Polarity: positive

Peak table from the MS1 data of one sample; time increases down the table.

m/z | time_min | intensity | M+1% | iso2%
110.070 | 10.59 | 6.8e3 | - | -
620.437 | 10.59 | 6.3e3 | 34 | -
207.124 | 10.59 | 4.3e3 | - | -
664.461 | 10.59 | 4.0e3 | - | -
190.107 | 10.59 | 3.2e3 | - | -
90.975 | 10.59 | 3.1e3 | - | -
820.509 | 10.59 | 1.7e4 | - | -
666.482 | 10.59 | 1.6e4 | - | -
854.566 | 10.59 | 1.1e4 | - | -
309.087 | 10.59 | 8.4e3 | - | -
816.582 | 10.60 | 2.2e4 | 47 | -
858.591 | 10.60 | 1.6e4 | - | -
818.594 | 10.60 | 1.6e4 | - | -
896.540 | 10.60 | 1.3e4 | - | -
437.236 | 10.60 | 1.2e4 | - | -
721.472 | 10.60 | 1.1e4 | - | -
860.614 | 10.60 | 9.8e3 | - | -
859.611 | 10.60 | 5.6e3 | - | -
922.553 | 10.60 | 4.9e3 | - | -
477.756 | 10.60 | 2.1e4 | - | -
273.914 | 10.60 | 2.1e4 | - | -
728.518 | 10.60 | 2.0e4 | - | -
494.810 | 10.60 | 1.8e4 | - | -
458.856 | 10.60 | 1.7e4 | - | -
385.901 | 10.60 | 1.6e4 | - | -
777.546 | 10.60 | 1.6e4 | - | -
805.070 | 10.60 | 1.6e4 | - | -
594.482 | 10.60 | 1.6e4 | - | -
764.057 | 10.60 | 1.5e4 | 71 | -
806.083 | 10.60 | 1.5e4 | 58 | -
390.771 | 10.60 | 1.4e4 | 72 | -
740.528 | 10.60 | 1.3e4 | - | -
328.898 | 10.60 | 1.2e4 | - | -
529.725 | 10.60 | 1.1e4 | - | -
364.257 | 10.60 | 1.1e4 | - | -
856.573 | 10.60 | 1.1e4 | - | -
773.059 | 10.60 | 9.9e3 | - | -
781.060 | 10.60 | 8.9e3 | - | -
216.950 | 10.60 | 8.8e3 | - | -
868.536 | 10.60 | 8.5e3 | - | -
399.977 | 10.60 | 8.2e3 | - | -
762.030 | 10.60 | 7.7e3 | - | -
802.513 | 10.60 | 7.7e3 | - | -
738.523 | 10.60 | 7.4e3 | - | -
544.334 | 10.60 | 7.1e3 | - | -
894.543 | 10.60 | 7.1e3 | - | -
464.352 | 10.60 | 5.5e3 | - | -
463.739 | 10.61 | 2.1e4 | - | -
410.761 | 10.61 | 2.1e4 | 47 | -
476.311 | 10.61 | 2.0e4 | - | -
603.533 | 10.61 | 1.9e4 | 40 | -
425.781 | 10.61 | 1.9e4 | - | -
776.549 | 10.61 | 1.7e4 | - | -
702.541 | 10.61 | 1.6e4 | - | -
346.259 | 10.61 | 1.5e4 | - | -
456.760 | 10.61 | 1.3e4 | 67 | -
336.221 | 10.61 | 1.3e4 | - | -
361.271 | 10.61 | 1.3e4 | - | -
380.265 | 10.61 | 1.3e4 | 36 | -
786.069 | 10.61 | 1.3e4 | - | -
689.559 | 10.61 | 1.2e4 | - | -
331.842 | 10.61 | 1.2e4 | - | -
797.621 | 10.61 | 1.2e4 | - | -
450.739 | 10.61 | 1.1e4 | - | -
423.767 | 10.61 | 1.1e4 | - | -
406.285 | 10.61 | 1.1e4 | - | -
383.786 | 10.61 | 1.1e4 | - | -
294.836 | 10.61 | 1.0e4 | - | -
293.177 | 10.61 | 1.0e4 | - | -
408.785 | 10.61 | 9.9e3 | - | -
473.736 | 10.61 | 9.8e3 | - | -
450.296 | 10.61 | 9.4e3 | - | -
476.743 | 10.61 | 9.2e3 | - | -
384.286 | 10.61 | 8.6e3 | - | -
522.354 | 10.61 | 8.3e3 | - | -
382.749 | 10.61 | 7.8e3 | - | -
490.812 | 10.61 | 7.5e3 | - | -
625.514 | 10.61 | 7.4e3 | - | -
345.209 | 10.61 | 7.3e3 | - | -
497.195 | 10.61 | 7.0e3 | - | -
701.553 | 10.61 | 7.0e3 | - | -
437.782 | 10.61 | 6.4e3 | - | -
223.987 | 10.61 | 6.4e3 | - | -
469.773 | 10.61 | 5.8e3 | - | -
360.219 | 10.61 | 5.8e3 | - | -
490.363 | 10.61 | 4.3e3 | - | -
862.505 | 10.61 | 3.6e3 | - | -
577.518 | 10.61 | 2.0e4 | 38 | -
575.504 | 10.61 | 1.6e4 | 46 | -
472.735 | 10.61 | 1.3e4 | - | -
242.913 | 10.61 | 1.3e4 | - | -
601.519 | 10.61 | 1.3e4 | 40 | -
143.980 | 10.61 | 1.2e4 | - | -
627.532 | 10.61 | 1.2e4 | 48 | -
248.900 | 10.61 | 9.6e3 | - | -
343.785 | 10.61 | 9.4e3 | - | -
335.164 | 10.61 | 9.1e3 | - | -
583.507 | 10.61 | 7.3e3 | - | -
395.250 | 10.61 | 6.9e3 | - | -
360.849 | 10.61 | 6.8e3 | - | -
395.754 | 10.61 | 6.7e3 | - | -
526.290 | 10.61 | 6.5e3 | - | -
417.793 | 10.61 | 6.3e3 | - | -
438.290 | 10.61 | 6.2e3 | - | -
523.207 | 10.61 | 6.0e3 | - | -
379.755 | 10.61 | 5.3e3 | - | -
860.501 | 10.61 | 5.1e3 | - | -
485.739 | 10.61 | 5.1e3 | - | -
537.715 | 10.61 | 4.9e3 | - | -
493.240 | 10.61 | 3.8e3 | - | -
100.955 | 10.62 | 1.6e4 | - | -
299.890 | 10.62 | 1.0e4 | - | -
347.816 | 10.62 | 9.9e3 | - | -
605.554 | 10.62 | 9.3e3 | 41 | -
471.719 | 10.62 | 6.2e3 | - | -
370.753 | 10.62 | 6.0e3 | - | -
599.499 | 10.62 | 5.8e3 | - | -
173.928 | 10.62 | 5.2e3 | - | -
549.482 | 10.62 | 4.5e3 | - | -
472.237 | 10.62 | 3.6e3 | - | -
163.989 | 10.62 | 2.2e4 | - | -
124.956 | 10.62 | 1.8e4 | - | -
167.985 | 10.62 | 9.2e3 | - | -
327.202 | 10.62 | 4.8e3 | - | -
480.721 | 10.62 | 4.5e3 | - | -
466.712 | 10.62 | 3.3e3 | - | -
394.245 | 10.62 | 3.3e3 | - | -
369.350 | 10.63 | 1.7e4 | 29 | -
182.961 | 10.63 | 1.0e4 | - | -
261.891 | 10.63 | 6.8e3 | - | -
277.856 | 10.63 | 3.0e3 | - | -
174.953 | 10.63 | 2.2e4 | - | -
258.887 | 10.63 | 1.2e4 | - | -
126.955 | 10.63 | 1.1e4 | - | -
163.097 | 10.63 | 9.0e3 | - | -
197.916 | 10.63 | 8.4e3 | - | -
129.952 | 10.63 | 7.6e3 | - | -
279.092 | 10.63 | 7.4e3 | - | -
99.512 | 10.63 | 7.3e3 | - | -
259.892 | 10.63 | 5.2e3 | - | -
245.914 | 10.63 | 4.8e3 | - | -
213.887 | 10.63 | 4.7e3 | - | -
184.984 | 10.63 | 4.0e3 | - | -
190.106 | 10.63 | 3.7e3 | - | -
204.890 | 10.63 | 3.5e3 | - | -
175.097 | 10.63 | 3.1e3 | - | -
90.507 | 10.64 | 2.1e4 | - | -
115.962 | 10.64 | 1.5e4 | - | -
133.927 | 10.64 | 1.2e4 | - | -
91.504 | 10.64 | 9.8e3 | - | -
186.955 | 10.64 | 8.9e3 | - | -
165.112 | 10.64 | 8.5e3 | - | -
194.150 | 10.64 | 7.1e3 | - | -
156.984 | 10.64 | 6.9e3 | - | -
237.862 | 10.64 | 6.2e3 | - | -
101.949 | 10.64 | 5.8e3 | - | -
254.915 | 10.64 | 5.7e3 | - | -
108.960 | 10.64 | 5.7e3 | - | -
189.112 | 10.64 | 4.8e3 | - | -
296.857 | 10.64 | 3.9e3 | - | -
393.745 | 10.64 | 3.6e3 | - | -
184.002 | 10.64 | 1.7e4 | - | -
118.064 | 10.64 | 1.3e4 | - | -
125.082 | 10.64 | 1.2e4 | - | -
68.993 | 10.64 | 1.2e4 | - | -
272.933 | 10.64 | 9.9e3 | - | -
149.081 | 10.64 | 7.1e3 | - | -
98.512 | 10.64 | 6.4e3 | - | -
117.957 | 10.64 | 5.3e3 | - | -
256.951 | 10.64 | 4.8e3 | - | -
201.973 | 10.64 | 4.4e3 | - | -
100.510 | 10.64 | 3.2e3 | - | -
250.893 | 10.64 | 3.2e3 | - | -
69.993 | 10.65 | 3.5e3 | - | -
234.999 | 10.65 | 3.1e3 | - | -
303.884 | 10.66 | 6.9e3 | - | -
199.186 | 10.66 | 4.3e3 | - | -
280.883 | 10.66 | 4.3e3 | - | -
136.462 | 10.66 | 4.1e3 | - | -
123.040 | 10.67 | 1.5e4 | - | -
61.007 | 10.67 | 8.6e3 | - | -
127.966 | 10.67 | 7.3e3 | - | -
73.531 | 10.67 | 4.8e3 | - | -
325.873 | 10.67 | 3.1e3 | - | -
111.983 | 10.67 | 2.0e4 | - | -
149.955 | 10.67 | 6.5e3 | - | -
280.887 | 10.68 | 4.1e3 | - | -
209.942 | 10.68 | 3.7e3 | - | -
275.888 | 10.69 | 1.5e4 | - | -
239.966 | 10.69 | 1.4e4 | - | -
176.971 | 10.69 | 7.8e3 | - | -
82.014 | 10.69 | 6.5e3 | - | -
189.960 | 10.69 | 5.1e3 | - | -
315.876 | 10.69 | 3.1e3 | - | -
392.814 | 10.69 | 1.1e4 | - | -
260.922 | 10.70 | 2.0e4 | - | -
244.946 | 10.70 | 5.2e3 | - | -
257.975 | 10.70 | 4.2e3 | - | -
56.966 | 10.70 | 3.9e3 | - | -
248.900 | 10.70 | 6.5e3 | - | -
154.003 | 10.70 | 5.6e3 | - | -
325.868 | 10.70 | 3.7e3 | - | -
167.012 | 10.71 | 2.1e4 | - | -
297.875 | 10.71 | 8.5e3 | - | -
156.040 | 10.71 | 7.4e3 | - | -
372.868 | 10.71 | 3.5e3 | - | -
236.939 | 10.71 | 9.0e3 | - | -
273.951 | 10.71 | 6.0e3 | - | -
231.907 | 10.71 | 5.1e3 | - | -
226.952 | 10.71 | 3.4e3 | - | -
272.933 | 10.72 | 7.9e3 | - | -
237.907 | 10.72 | 6.1e3 | - | -
89.940 | 10.72 | 4.8e3 | - | -
167.548 | 10.72 | 4.2e3 | - | -
259.892 | 10.72 | 3.3e3 | - | -
265.900 | 10.72 | 3.5e3 | - | -
171.992 | 10.73 | 1.6e4 | - | -
160.986 | 10.73 | 5.1e3 | - | -
191.939 | 10.73 | 6.1e3 | - | -
168.023 | 10.74 | 3.8e3 | - | -
303.881 | 10.74 | 3.6e3 | - | -
226.955 | 10.74 | 3.5e3 | - | -
148.976 | 10.77 | 6.6e3 | - | -
102.012 | 10.77 | 3.1e3 | - | -
194.153 | 10.78 | 8.1e3 | - | -
210.934 | 10.78 | 3.2e3 | - | -
307.907 | 10.79 | 4.6e3 | - | -
363.895 | 10.79 | 3.1e3 | - | -
302.925 | 10.80 | 8.1e3 | - | -
279.910 | 10.80 | 3.4e3 | - | -
218.977 | 10.81 | 1.2e4 | - | -
177.949 | 10.81 | 1.2e4 | - | -
261.895 | 10.81 | 5.0e3 | - | -
70.012 | 10.81 | 3.4e3 | - | -
202.996 | 10.82 | 3.5e3 | - | -
199.975 | 10.83 | 4.1e3 | - | -
145.957 | 10.83 | 3.9e3 | - | -
241.884 | 10.83 | 3.5e3 | - | -
218.974 | 10.83 | 1.3e4 | - | -
276.895 | 10.86 | 8.8e3 | - | -
175.535 | 10.86 | 3.3e3 | - | -
318.898 | 10.87 | 8.1e3 | - | -
111.971 | 10.89 | 1.2e4 | - | -
277.870 | 10.89 | 4.2e3 | - | -
252.971 | 10.90 | 3.6e3 | - | -
234.946 | 10.91 | 6.8e3 | - | -
111.982 | 10.92 | 1.2e4 | - | -
323.878 | 10.92 | 4.9e3 | - | -
261.898 | 10.93 | 5.0e3 | - | -
279.910 | 10.94 | 3.3e3 | - | -
152.994 | 10.94 | 3.3e3 | - | -
336.908 | 10.95 | 4.2e3 | - | -
210.934 | 10.95 | 3.1e3 | - | -
157.463 | 10.95 | 3.1e3 | - | -
145.955 | 10.96 | 5.4e3 | - | -
231.904 | 10.96 | 3.2e3 | - | -
334.870 | 10.97 | 6.2e3 | - | -
166.469 | 10.97 | 3.9e3 | - | -
287.888 | 10.97 | 1.8e4 | - | -
155.989 | 10.98 | 4.6e3 | - | -
252.968 | 10.98 | 3.1e3 | - | -
259.892 | 10.99 | 8.0e3 | - | -
72.937 | 10.99 | 3.5e3 | - | -
246.864 | 11.00 | 3.3e3 | - | -
316.054 | 11.00 | 2.2e4 | 9 | -
88.952 | 11.00 | 1.9e4 | - | -
198.940 | 11.00 | 1.5e4 | - | -
77.038 | 11.00 | 1.2e4 | - | -
350.837 | 11.00 | 1.0e4 | - | -
88.021 | 11.00 | 9.2e3 | - | -
131.083 | 11.00 | 6.9e3 | - | -
347.815 | 11.02 | 3.3e3 | - | -
200.995 | 11.02 | 1.0e4 | - | -
155.989 | 11.02 | 3.9e3 | - | -
259.895 | 11.03 | 7.2e3 | - | -
261.895 | 11.03 | 4.5e3 | - | -
295.880 | 11.04 | 4.2e3 | - | -
193.927 | 11.04 | 3.8e3 | - | -
142.080 | 11.06 | 7.6e3 | - | -
279.910 | 11.08 | 3.2e3 | - | -
142.970 | 11.10 | 1.1e4 | - | -
355.040 | 11.12 | 4.0e3 | - | -
323.877 | 11.12 | 3.8e3 | - | -
258.887 | 11.14 | 5.7e3 | - | -
195.957 | 11.15 | 5.0e3 | - | -
305.897 | 11.16 | 4.3e3 | - | -
279.910 | 11.19 | 3.5e3 | - | -
290.944 | 11.19 | 3.1e3 | - | -
155.975 | 11.20 | 4.4e3 | - | -
259.892 | 11.20 | 5.1e3 | - | -
255.938 | 11.22 | 8.7e3 | - | -
165.045 | 11.22 | 4.2e3 | - | -
218.974 | 11.24 | 5.4e3 | - | -
255.942 | 11.24 | 8.7e3 | - | -
146.975 | 11.25 | 3.7e3 | - | -
260.925 | 11.25 | 3.9e3 | - | -
247.891 | 11.25 | 3.7e3 | - | -
279.092 | 11.26 | 5.8e3 | - | -
114.965 | 11.27 | 6.0e3 | - | -
231.904 | 11.27 | 3.3e3 | - | -
279.907 | 11.29 | 3.7e3 | - | -
234.943 | 11.30 | 3.4e3 | - | -
257.975 | 11.31 | 3.5e3 | - | -
236.939 | 11.33 | 7.0e3 | - | -
257.979 | 11.33 | 3.4e3 | - | -
130.015 | 11.34 | 3.3e3 | - | -
261.895 | 11.35 | 3.5e3 | - | -
272.933 | 11.35 | 3.3e3 | - | -
218.148 | 11.36 | 1.1e4 | - | -
237.074 | 11.37 | 3.6e3 | - | -
279.907 | 11.37 | 3.9e3 | - | -
259.895 | 11.37 | 3.1e3 | - | -
231.904 | 11.40 | 3.1e3 | - | -
231.907 | 11.42 | 3.5e3 | - | -
272.933 | 11.42 | 3.4e3 | - | -
220.163 | 11.43 | 3.3e3 | - | -
276.895 | 11.44 | 3.0e3 | - | -
156.041 | 11.46 | 5.5e3 | 15 | -
247.891 | 11.46 | 3.2e3 | - | -
260.925 | 11.46 | 3.1e3 | - | -
273.951 | 11.47 | 1.1e4 | - | -
231.904 | 11.48 | 3.4e3 | - | -
257.975 | 11.49 | 3.8e3 | - | -
77.039 | 11.50 | 1.7e4 | - | -
198.940 | 11.50 | 1.4e4 | - | -
100.111 | 11.50 | 1.1e4 | - | -
88.022 | 11.50 | 1.1e4 | - | -
280.100 | 11.50 | 1.0e4 | - | -
298.041 | 11.51 | 7.9e3 | - | -
126.989 | 11.51 | 3.4e3 | - | -
236.942 | 11.51 | 6.0e3 | - | -
261.898 | 11.51 | 3.4e3 | - | -
156.044 | 11.52 | 5.3e3 | - | -
257.979 | 11.53 | 4.2e3 | - | -
231.907 | 11.54 | 3.8e3 | - | -
272.933 | 11.54 | 3.3e3 | - | -
185.114 | 11.55 | 5.9e3 | - | -
176.553 | 11.55 | 3.6e3 | - | -
145.002 | 11.55 | 3.1e3 | - | -
160.985 | 11.57 | 9.4e3 | - | -
195.959 | 11.58 | 4.1e3 | - | -
126.990 | 11.59 | 3.3e3 | - | -
218.974 | 11.61 | 4.1e3 | - | -
177.951 | 11.63 | 8.3e3 | - | -
272.936 | 11.64 | 3.7e3 | - | -
271.920 | 11.66 | 6.7e3 | - | -
279.907 | 11.66 | 3.3e3 | - | -
241.979 | 11.66 | 3.0e3 | - | -
237.074 | 11.67 | 4.1e3 | - | -
219.896 | 11.67 | 3.4e3 | - | -
220.166 | 11.71 | 3.6e3 | - | -
218.977 | 11.74 | 3.6e3 | - | -
257.979 | 11.74 | 4.5e3 | - | -
145.002 | 11.75 | 3.3e3 | - | -
273.955 | 11.77 | 1.1e4 | - | -
231.907 | 11.78 | 4.4e3 | - | -
185.115 | 11.78 | 6.3e3 | - | -
257.979 | 11.80 | 4.6e3 | - | -
271.913 | 11.82 | 5.6e3 | - | -
231.907 | 11.82 | 4.0e3 | - | -
273.951 | 11.84 | 1.2e4 | - | -
272.936 | 11.86 | 3.5e3 | - | -
357.078 | 11.86 | 3.0e3 | - | -
257.975 | 11.86 | 5.0e3 | - | -
237.074 | 11.88 | 4.2e3 | - | -
279.907 | 11.88 | 3.1e3 | - | -
255.942 | 11.90 | 6.6e3 | - | -
162.007 | 11.90 | 3.5e3 | - | -
272.933 | 11.90 | 3.7e3 | - | -
218.977 | 11.92 | 3.6e3 | - | -
241.979 | 11.92 | 3.2e3 | - | -
